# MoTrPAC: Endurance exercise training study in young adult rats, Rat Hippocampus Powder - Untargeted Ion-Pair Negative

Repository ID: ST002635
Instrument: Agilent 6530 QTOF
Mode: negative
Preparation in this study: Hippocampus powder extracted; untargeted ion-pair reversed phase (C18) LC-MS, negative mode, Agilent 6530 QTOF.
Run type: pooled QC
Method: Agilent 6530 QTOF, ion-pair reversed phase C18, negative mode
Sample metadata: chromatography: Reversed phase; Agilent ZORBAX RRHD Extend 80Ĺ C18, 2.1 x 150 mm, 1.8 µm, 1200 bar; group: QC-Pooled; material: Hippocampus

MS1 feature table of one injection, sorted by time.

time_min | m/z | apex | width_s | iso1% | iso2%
15.23 | 843.321 | 9.4e2 | 6 | - | -
15.23 | 659.352 | 9.2e2 | 9 | - | -
15.23 | 502.294 | 9.0e2 | 10 | - | -
15.24 | 668.317 | 3.9e3 | 6 | - | -
15.24 | 753.291 | 3.9e3 | 6 | - | -
15.24 | 684.408 | 3.2e3 | 7 | 41 | 17
15.24 | 563.272 | 3.0e3 | 6 | - | -
15.24 | 838.270 | 3.0e3 | 6 | 27 | -
15.24 | 481.330 | 2.4e3 | 8 | 36 | -
15.24 | 1008.223 | 2.2e3 | 5 | - | -
15.24 | 527.335 | 2.2e3 | 7 | - | -
15.24 | 723.383 | 1.9e3 | 9 | 51 | -
15.24 | 971.189 | 1.7e3 | 5 | - | -
15.24 | 549.321 | 1.6e3 | 6 | - | -
15.24 | 628.362 | 1.4e3 | 15 | - | -
15.24 | 1178.175 | 1.2e3 | 5 | - | -
15.24 | 566.500 | 1.1e3 | 8 | - | -
15.24 | 1026.318 | 1.1e3 | 6 | - | -
15.24 | 776.430 | 9.9e2 | 13 | - | -
15.24 | 399.325 | 9.2e2 | 9 | - | -
15.26 | 707.212 | 1.7e3 | 4 | - | -
15.26 | 528.475 | 1.6e3 | 22 | - | -
15.26 | 652.385 | 1.3e3 | 13 | - | -
15.26 | 792.187 | 1.2e3 | 5 | - | -
15.26 | 877.166 | 9.7e2 | 9 | - | -
15.28 | 1004.338 | 3.8e3 | 7 | 47 | 26
15.28 | 1152.164 | 3.6e3 | 13 | 40 | 22
15.28 | 534.282 | 2.3e3 | 7 | - | -
15.28 | 1019.651 | 1.9e3 | 8 | 79 | -
15.28 | 622.235 | 1.8e3 | 6 | - | -
15.28 | 769.420 | 1.3e3 | 10 | - | -
15.29 | 1032.589 | 2.3e3 | 5 | 58 | -
15.29 | 772.550 | 2.0e3 | 5 | 48 | -
15.29 | 806.500 | 1.7e3 | 8 | - | -
15.29 | 720.406 | 1.6e3 | 8 | 58 | -
15.29 | 1117.567 | 1.2e3 | 6 | - | -
15.29 | 891.280 | 1.1e3 | 11 | - | -
15.29 | 984.214 | 9.7e2 | 14 | - | -
15.31 | 724.302 | 4.0e3 | 10 | 37 | -
15.31 | 1134.657 | 3.7e3 | 6 | 62 | 28
15.31 | 718.353 | 3.5e3 | 10 | 46 | -
15.31 | 540.334 | 2.7e3 | 6 | - | -
15.31 | 143.992 | 2.5e3 | 16 | - | -
15.31 | 950.386 | 2.0e3 | 8 | 60 | -
15.31 | 803.330 | 1.8e3 | 8 | 34 | -
15.31 | 312.176 | 1.6e3 | 11 | - | -
15.31 | 807.506 | 1.4e3 | 7 | - | -
15.31 | 530.305 | 1.4e3 | 5 | - | -
15.31 | 381.245 | 9.2e2 | 9 | - | -
15.33 | 227.202 | 2.6e3 | 5 | - | -
15.33 | 1131.680 | 2.2e3 | 6 | 50 | -
15.33 | 624.318 | 1.8e3 | 8 | 61 | -
15.33 | 664.381 | 1.3e3 | 8 | - | -
15.33 | 820.516 | 1.3e3 | 10 | - | -
15.33 | 570.334 | 1.2e3 | 18 | - | -
15.34 | 281.249 | 3.6e3 | 8 | - | -
15.34 | 1045.666 | 2.8e3 | 7 | 62 | -
15.34 | 806.304 | 2.4e3 | 12 | - | -
15.34 | 809.282 | 1.9e3 | 13 | 45 | -
15.34 | 1152.625 | 1.4e3 | 7 | 61 | -
15.34 | 205.083 | 1.2e3 | 11 | - | -
15.34 | 785.411 | 1.2e3 | 12 | - | -
15.34 | 894.257 | 1.1e3 | 8 | - | -
15.34 | 827.249 | 1.1e3 | 8 | - | -
15.34 | 792.482 | 1.1e3 | 5 | - | -
15.36 | 572.317 | 4.2e3 | 7 | 27 | -
15.36 | 1030.353 | 2.6e3 | 8 | 52 | 26
15.36 | 484.365 | 1.7e3 | 8 | - | -
15.36 | 1067.648 | 1.6e3 | 8 | 73 | -
15.36 | 713.401 | 1.1e3 | 9 | 69 | -
15.36 | 742.273 | 1.1e3 | 8 | - | -
15.36 | 1143.584 | 1.1e3 | 11 | 81 | -
15.36 | 715.412 | 1.0e3 | 5 | - | -
15.36 | 487.340 | 9.5e2 | 9 | - | -
15.36 | 805.423 | 9.4e2 | 22 | - | -
15.36 | 699.382 | 9.3e2 | 11 | - | -
15.38 | 560.299 | 3.3e3 | 5 | - | -
15.38 | 1058.605 | 2.9e3 | 5 | 58 | -
15.38 | 818.206 | 1.8e3 | 9 | - | -
15.38 | 569.342 | 1.6e3 | 10 | - | -
15.38 | 930.494 | 1.2e3 | 6 | - | -
15.38 | 694.361 | 1.1e3 | 10 | - | -
15.38 | 644.347 | 1.1e3 | 6 | - | -
15.38 | 746.421 | 9.2e2 | 7 | - | -
15.38 | 562.314 | 9.1e2 | 14 | - | -
15.39 | 733.228 | 1.9e3 | 9 | - | -
15.39 | 903.181 | 1.7e3 | 10 | - | -
15.39 | 696.373 | 1.4e3 | 12 | - | -
15.39 | 1023.642 | 1.3e3 | 8 | - | -
15.39 | 680.414 | 1.2e3 | 9 | - | -
15.39 | 1160.675 | 1.2e3 | 4 | - | -
15.39 | 529.478 | 9.8e2 | 6 | - | -
15.39 | 605.477 | 9.5e2 | 5 | - | -
15.41 | 613.288 | 3.7e3 | 6 | 25 | -
15.41 | 999.641 | 3.7e3 | 6 | 63 | 27
15.41 | 1075.695 | 3.1e3 | 6 | 62 | 28
15.41 | 631.494 | 2.7e3 | 4 | - | -
15.41 | 648.252 | 2.6e3 | 8 | 30 | -
15.41 | 1084.621 | 2.2e3 | 5 | 51 | -
15.41 | 610.316 | 1.4e3 | 11 | - | -
15.41 | 783.243 | 1.2e3 | 8 | - | -
15.41 | 1071.682 | 1.0e3 | 5 | - | -
15.41 | 988.157 | 9.8e2 | 7 | - | -
15.43 | 1189.662 | 4.1e3 | 7 | 64 | 19
15.43 | 253.218 | 3.2e3 | 9 | - | -
15.43 | 774.565 | 3.1e3 | 6 | 63 | -
15.43 | 747.342 | 2.3e3 | 7 | - | -
15.43 | 630.378 | 2.3e3 | 9 | 36 | -
15.43 | 748.550 | 2.2e3 | 7 | 61 | -
15.43 | 750.317 | 2.1e3 | 7 | 48 | -
15.43 | 338.195 | 2.1e3 | 6 | - | -
15.43 | 506.324 | 1.8e3 | 9 | - | -
15.43 | 835.298 | 1.8e3 | 7 | - | -
15.43 | 1101.710 | 1.7e3 | 7 | - | -
15.43 | 698.267 | 1.7e3 | 10 | - | -
15.43 | 335.221 | 1.6e3 | 8 | - | -
15.43 | 744.370 | 1.6e3 | 10 | 62 | -
15.43 | 683.388 | 1.3e3 | 11 | - | -
15.43 | 697.374 | 1.2e3 | 12 | - | -
15.43 | 832.519 | 1.1e3 | 11 | - | -
15.43 | 395.248 | 9.6e2 | 8 | - | -
15.44 | 1178.179 | 3.8e3 | 10 | 35 | 18
15.44 | 729.386 | 2.5e3 | 8 | 45 | -
15.44 | 907.543 | 9.6e2 | 6 | - | -
15.44 | 715.366 | 9.5e2 | 7 | - | -
15.46 | 1093.202 | 4.3e3 | 13 | 37 | 20
15.46 | 633.353 | 3.3e3 | 8 | 42 | -
15.46 | 933.555 | 2.6e3 | 6 | - | -
15.46 | 603.439 | 1.9e3 | 6 | - | -
15.46 | 681.375 | 1.9e3 | 8 | - | -
15.46 | 930.582 | 1.4e3 | 5 | - | -
15.46 | 417.224 | 1.2e3 | 7 | - | -
15.46 | 596.348 | 1.0e3 | 8 | - | -
15.46 | 573.244 | 9.2e2 | 4 | - | -
15.48 | 494.214 | 3.0e3 | 6 | 53 | -
15.48 | 491.238 | 2.7e3 | 4 | - | -
15.48 | 655.472 | 2.3e3 | 5 | - | -
15.48 | 1094.660 | 1.1e3 | 5 | - | -
15.48 | 576.217 | 1.0e3 | 5 | - | -
15.48 | 1049.500 | 9.8e2 | 11 | - | -
15.48 | 618.300 | 9.7e2 | 20 | - | -
15.48 | 964.520 | 9.4e2 | 19 | - | -
15.48 | 1018.534 | 9.2e2 | 7 | - | -
15.49 | 389.309 | 2.6e3 | 47 | - | -
15.49 | 497.187 | 2.5e3 | 5 | - | -
15.49 | 725.324 | 2.0e3 | 10 | - | -
15.49 | 681.320 | 1.9e3 | 8 | - | -
15.49 | 1120.664 | 1.5e3 | 4 | - | -
15.49 | 496.306 | 9.9e2 | 20 | - | -
15.51 | 769.276 | 3.0e3 | 6 | 48 | -
15.51 | 854.253 | 2.3e3 | 6 | 59 | -
15.51 | 678.397 | 1.6e3 | 18 | - | -
15.51 | 1109.187 | 1.3e3 | 6 | - | -
15.51 | 1194.162 | 1.0e3 | 7 | - | -
15.53 | 939.230 | 1.8e3 | 7 | - | -
15.53 | 579.440 | 1.6e3 | 5 | - | -
15.53 | 1024.208 | 1.5e3 | 6 | - | -
15.53 | 608.321 | 1.1e3 | 9 | - | -
15.53 | 630.303 | 1.1e3 | 13 | - | -
15.53 | 725.394 | 1.1e3 | 9 | - | -
15.54 | 521.262 | 2.3e3 | 6 | - | -
15.54 | 776.194 | 1.5e3 | 5 | - | -
15.54 | 738.427 | 1.3e3 | 7 | - | -
15.54 | 946.150 | 1.3e3 | 7 | - | -
15.54 | 704.411 | 1.1e3 | 10 | - | -
15.54 | 861.168 | 1.0e3 | 5 | - | -
15.54 | 947.517 | 9.2e2 | 18 | - | -
15.56 | 552.216 | 4.2e3 | 6 | 29 | -
15.56 | 555.192 | 3.3e3 | 6 | - | -
15.56 | 558.262 | 2.9e3 | 8 | - | -
15.56 | 909.556 | 2.8e3 | 6 | 50 | -
15.56 | 691.215 | 2.0e3 | 6 | - | -
15.56 | 906.582 | 1.4e3 | 6 | - | -
15.56 | 883.545 | 1.4e3 | 5 | - | -
15.56 | 643.143 | 1.4e3 | 6 | - | -
15.56 | 881.413 | 1.3e3 | 7 | - | -
15.56 | 762.501 | 1.1e3 | 6 | - | -
15.56 | 643.237 | 1.0e3 | 5 | - | -
15.56 | 995.535 | 1.0e3 | 11 | - | -
15.56 | 994.536 | 9.1e2 | 6 | - | -
15.56 | 858.477 | 9.1e2 | 11 | - | -
15.58 | 609.276 | 4.0e3 | 8 | - | -
15.58 | 796.435 | 3.4e3 | 6 | 44 | -
15.58 | 799.411 | 3.0e3 | 6 | 44 | -
15.58 | 886.193 | 2.0e3 | 4 | - | -
15.58 | 558.166 | 2.0e3 | 7 | - | -
15.58 | 801.215 | 1.8e3 | 6 | - | -
15.58 | 1040.657 | 1.7e3 | 4 | 69 | -
15.58 | 640.168 | 1.5e3 | 5 | - | -
15.58 | 1037.677 | 1.4e3 | 4 | - | -
15.58 | 726.391 | 1.4e3 | 11 | - | -
15.58 | 736.403 | 1.3e3 | 8 | - | -
15.58 | 793.460 | 1.2e3 | 6 | 79 | -
15.58 | 884.388 | 1.1e3 | 5 | - | -
15.58 | 487.139 | 1.0e3 | 11 | - | -
15.58 | 872.487 | 9.5e2 | 12 | - | -
15.59 | 631.257 | 2.9e3 | 6 | - | -
15.59 | 485.144 | 2.5e3 | 7 | - | -
15.59 | 390.267 | 2.3e3 | 6 | - | -
15.59 | 637.194 | 2.3e3 | 7 | - | -
15.59 | 634.219 | 2.2e3 | 6 | 40 | -
15.59 | 716.237 | 2.1e3 | 9 | - | -
15.59 | 971.863 | 1.4e3 | 9 | 79 | 54
15.59 | 707.391 | 1.3e3 | 21 | - | -
15.59 | 541.326 | 1.2e3 | 9 | - | -
15.59 | 921.506 | 1.1e3 | 31 | - | -
15.59 | 390.311 | 9.7e2 | 26 | - | -
15.59 | 538.350 | 9.3e2 | 12 | - | -
15.61 | 511.305 | 3.8e3 | 6 | 24 | -
15.61 | 549.243 | 2.9e3 | 7 | - | -
15.61 | 407.258 | 1.6e3 | 6 | - | -
15.61 | 873.500 | 1.4e3 | 8 | - | -
15.61 | 971.171 | 1.2e3 | 10 | - | -
15.61 | 812.586 | 1.1e3 | 5 | - | -
15.61 | 596.283 | 9.9e2 | 4 | - | -
15.61 | 782.564 | 9.5e2 | 7 | - | -
15.61 | 570.327 | 9.1e2 | 6 | - | -
15.63 | 788.521 | 3.6e3 | 5 | 43 | -
15.63 | 601.417 | 3.4e3 | 6 | - | -
15.63 | 957.629 | 9.6e2 | 6 | - | -
15.63 | 595.320 | 9.1e2 | 8 | - | -
15.64 | 1057.142 | 3.6e3 | 9 | 40 | -
15.64 | 1142.121 | 3.0e3 | 9 | 58 | -
15.64 | 947.584 | 2.1e3 | 6 | - | -
15.64 | 626.305 | 2.0e3 | 9 | - | -
15.64 | 629.283 | 1.7e3 | 7 | - | -
15.64 | 1032.566 | 1.7e3 | 5 | 63 | -
15.64 | 650.367 | 1.2e3 | 13 | - | -
15.64 | 569.367 | 1.0e3 | 7 | - | -
15.64 | 886.504 | 1.0e3 | 24 | - | -
15.64 | 718.411 | 9.7e2 | 10 | - | -
15.64 | 561.358 | 9.4e2 | 13 | - | -
15.66 | 361.237 | 4.3e3 | 6 | 23 | -
15.66 | 571.337 | 3.0e3 | 8 | 59 | -
15.66 | 581.456 | 2.2e3 | 5 | 46 | -
15.66 | 925.605 | 2.0e3 | 5 | 64 | -
15.66 | 1117.544 | 1.4e3 | 6 | - | -
15.66 | 983.647 | 1.4e3 | 8 | 71 | -
15.66 | 687.457 | 1.3e3 | 4 | - | -
15.66 | 711.286 | 1.2e3 | 12 | - | -
15.66 | 930.508 | 1.2e3 | 25 | 93 | -
15.66 | 939.526 | 1.1e3 | 38 | 62 | 76
15.66 | 918.529 | 1.0e3 | 15 | - | -
15.68 | 634.339 | 3.1e3 | 7 | 46 | -
15.68 | 568.356 | 2.2e3 | 12 | - | -
15.68 | 443.239 | 1.8e3 | 6 | - | -
15.68 | 446.214 | 1.5e3 | 7 | - | -
15.68 | 449.188 | 1.2e3 | 5 | - | -
15.68 | 739.416 | 1.0e3 | 10 | 72 | -
15.69 | 567.342 | 3.3e3 | 9 | - | -
15.69 | 537.320 | 1.7e3 | 8 | - | -
15.69 | 714.259 | 1.5e3 | 11 | - | -
15.69 | 965.530 | 1.2e3 | 14 | - | -
15.69 | 525.243 | 1.0e3 | 6 | - | -
15.69 | 912.489 | 9.3e2 | 51 | - | -
15.71 | 564.366 | 2.0e3 | 7 | 43 | -
15.71 | 660.350 | 1.3e3 | 11 | - | -
15.71 | 550.331 | 9.9e2 | 14 | - | -
15.73 | 565.286 | 1.3e3 | 6 | - | -
15.73 | 937.532 | 9.9e2 | 22 | - | -
15.73 | 652.382 | 9.5e2 | 9 | - | -
15.73 | 733.403 | 9.3e2 | 16 | - | -
15.73 | 620.353 | 9.2e2 | 13 | - | -
15.74 | 480.309 | 3.3e3 | 7 | - | -
15.74 | 923.527 | 1.6e3 | 28 | - | -
15.74 | 621.335 | 1.2e3 | 5 | - | -
15.74 | 627.432 | 1.1e3 | 9 | 52 | -
15.74 | 929.522 | 9.9e2 | 19 | - | -
15.76 | 805.445 | 1.3e3 | 7 | 52 | 55
15.76 | 920.546 | 9.6e2 | 22 | - | -
15.78 | 583.377 | 3.2e3 | 7 | - | -
15.78 | 543.341 | 3.0e3 | 10 | 42 | -
15.78 | 540.366 | 2.6e3 | 8 | - | -
15.78 | 771.441 | 1.2e3 | 9 | - | -
15.79 | 586.355 | 4.1e3 | 7 | - | -
15.79 | 755.311 | 2.0e3 | 10 | - | -
15.79 | 952.403 | 1.9e3 | 6 | 54 | -
15.79 | 931.528 | 1.5e3 | 57 | 70 | -
15.79 | 666.400 | 1.0e3 | 19 | - | -
15.79 | 757.428 | 1.0e3 | 7 | - | -
15.81 | 568.349 | 1.1e3 | 7 | - | -
15.81 | 667.355 | 9.3e2 | 9 | - | -
15.83 | 947.522 | 1.7e3 | 19 | 54 | -
15.83 | 868.501 | 1.1e3 | 19 | - | -
15.83 | 963.536 | 9.2e2 | 13 | - | -
15.84 | 389.298 | 3.6e3 | 5 | - | -
15.84 | 329.249 | 1.8e3 | 12 | - | -
15.84 | 841.287 | 1.2e3 | 7 | - | -
15.84 | 736.055 | 1.0e3 | 34 | - | -
15.86 | 569.358 | 3.2e3 | 9 | 41 | -
15.86 | 610.374 | 1.7e3 | 14 | - | -
15.86 | 648.380 | 1.1e3 | 10 | - | -
15.86 | 900.520 | 1.1e3 | 19 | - | -
15.86 | 414.226 | 1.1e3 | 13 | - | -
15.86 | 1032.369 | 9.8e2 | 12 | - | -
15.88 | 907.529 | 2.7e3 | 14 | 42 | -
15.88 | 701.400 | 2.3e3 | 7 | - | -
15.88 | 824.289 | 1.2e3 | 6 | - | -
15.88 | 905.516 | 1.2e3 | 27 | - | -
15.88 | 698.421 | 1.0e3 | 14 | 62 | -
15.88 | 914.503 | 9.7e2 | 34 | - | -
15.88 | 751.412 | 9.5e2 | 11 | - | -
15.89 | 715.416 | 2.9e3 | 10 | 56 | -
15.89 | 566.381 | 1.6e3 | 11 | - | -
15.89 | 896.493 | 1.3e3 | 13 | 81 | -
15.89 | 800.392 | 1.2e3 | 7 | 61 | -
15.89 | 495.300 | 1.1e3 | 39 | - | -
15.89 | 878.508 | 9.5e2 | 7 | 62 | -
15.89 | 387.253 | 9.2e2 | 5 | - | -
15.91 | 596.357 | 1.7e3 | 12 | - | -
15.91 | 712.439 | 1.6e3 | 16 | 61 | -
15.91 | 905.552 | 1.1e3 | 6 | - | -
15.91 | 747.420 | 9.1e2 | 11 | - | -
15.93 | 899.510 | 9.5e2 | 26 | - | -
15.94 | 1075.154 | 2.4e3 | 6 | - | -
15.94 | 574.332 | 1.8e3 | 7 | - | -
15.94 | 692.415 | 1.4e3 | 14 | - | -
15.94 | 728.596 | 1.3e3 | 22 | - | -
15.94 | 647.291 | 1.2e3 | 7 | - | -
15.94 | 729.591 | 1.1e3 | 14 | - | -
15.94 | 728.646 | 1.1e3 | 14 | - | -
15.94 | 929.510 | 1.1e3 | 16 | - | -
15.94 | 828.498 | 1.0e3 | 15 | - | -
15.94 | 902.534 | 1.0e3 | 47 | - | -
15.94 | 744.287 | 9.4e2 | 7 | - | -
15.96 | 905.199 | 3.1e3 | 7 | 34 | -
15.96 | 562.312 | 3.0e3 | 5 | 28 | -
15.96 | 990.175 | 2.9e3 | 7 | 35 | -
15.96 | 552.354 | 2.9e3 | 8 | 36 | -
15.96 | 1160.128 | 1.8e3 | 8 | 41 | -
15.96 | 562.356 | 1.7e3 | 8 | - | -
15.96 | 788.614 | 1.3e3 | 24 | - | -
15.98 | 465.322 | 2.4e3 | 8 | 36 | -
15.98 | 898.510 | 1.9e3 | 17 | - | -
15.98 | 283.264 | 1.5e3 | 14 | - | -
15.99 | 1003.673 | 3.0e3 | 5 | 43 | -
15.99 | 1088.651 | 1.5e3 | 6 | 78 | -
15.99 | 558.330 | 1.2e3 | 9 | - | -
15.99 | 1051.514 | 1.1e3 | 16 | - | -
15.99 | 571.348 | 1.0e3 | 12 | - | -
16.01 | 1193.693 | 3.4e3 | 6 | 60 | 36
16.01 | 749.359 | 1.7e3 | 9 | - | -
16.01 | 508.339 | 1.5e3 | 9 | - | -
16.01 | 746.384 | 1.5e3 | 5 | - | -
16.01 | 848.538 | 1.2e3 | 7 | - | -
16.03 | 611.527 | 3.6e3 | 4 | 25 | -
16.03 | 507.191 | 2.3e3 | 8 | - | -
16.03 | 752.334 | 1.8e3 | 10 | - | -
16.03 | 305.249 | 1.6e3 | 7 | - | -
16.03 | 661.542 | 1.1e3 | 7 | - | -
16.03 | 1105.739 | 9.9e2 | 4 | 92 | -
16.04 | 618.433 | 3.8e3 | 6 | 41 | -
16.04 | 863.574 | 3.6e3 | 7 | 46 | -
16.04 | 860.600 | 3.5e3 | 6 | 50 | -
16.04 | 568.356 | 1.5e3 | 11 | - | -
16.04 | 589.195 | 1.3e3 | 8 | - | -
16.04 | 837.311 | 1.3e3 | 7 | - | -
16.04 | 942.597 | 9.6e2 | 8 | - | -
16.06 | 425.189 | 3.6e3 | 8 | 22 | -
16.06 | 501.242 | 3.0e3 | 7 | - | -
16.06 | 811.676 | 2.8e3 | 6 | 70 | -
16.06 | 948.554 | 1.7e3 | 7 | - | -
16.06 | 697.461 | 1.6e3 | 5 | - | -
16.06 | 945.571 | 1.4e3 | 6 | 63 | -
16.06 | 437.145 | 1.4e3 | 7 | - | -
16.06 | 583.245 | 1.1e3 | 7 | - | -
16.06 | 592.168 | 1.0e3 | 7 | - | -
16.06 | 668.222 | 9.3e2 | 6 | - | -
16.06 | 893.679 | 9.2e2 | 5 | - | -
16.08 | 504.217 | 3.1e3 | 8 | - | -
16.08 | 700.434 | 1.9e3 | 6 | - | -
16.08 | 506.325 | 1.9e3 | 11 | - | -
16.08 | 757.313 | 1.8e3 | 8 | - | -
16.08 | 586.220 | 1.6e3 | 9 | - | -
16.08 | 923.864 | 1.2e3 | 9 | 89 | -
16.08 | 586.531 | 1.2e3 | 6 | - | -
16.09 | 671.197 | 1.0e3 | 8 | - | -
16.09 | 439.141 | 9.1e2 | 6 | - | -
16.11 | 608.393 | 3.5e3 | 10 | 42 | -
16.11 | 696.347 | 1.6e3 | 9 | - | -
16.11 | 866.299 | 1.2e3 | 8 | 60 | -
16.13 | 1036.255 | 9.9e2 | 10 | - | -
16.13 | 781.326 | 9.3e2 | 11 | - | -
16.14 | 641.473 | 1.7e3 | 6 | 39 | -
16.14 | 905.510 | 9.6e2 | 16 | - | -
16.14 | 1121.231 | 9.4e2 | 12 | - | -
16.14 | 528.475 | 9.2e2 | 16 | - | -
16.16 | 854.628 | 1.3e3 | 5 | - | -
16.16 | 709.406 | 9.9e2 | 17 | 55 | -
16.16 | 793.586 | 9.7e2 | 5 | - | -
16.16 | 830.631 | 9.4e2 | 5 | - | -
16.18 | 416.242 | 3.7e3 | 5 | 29 | -
16.18 | 636.504 | 3.2e3 | 6 | - | -
16.18 | 611.544 | 2.4e3 | 10 | 35 | -
16.18 | 527.258 | 2.2e3 | 9 | - | -
16.18 | 732.453 | 1.5e3 | 10 | 48 | -
16.18 | 644.448 | 1.5e3 | 11 | - | -
16.18 | 889.586 | 1.2e3 | 12 | - | -
16.18 | 618.183 | 1.2e3 | 5 | - | -
16.18 | 755.443 | 1.1e3 | 5 | - | -
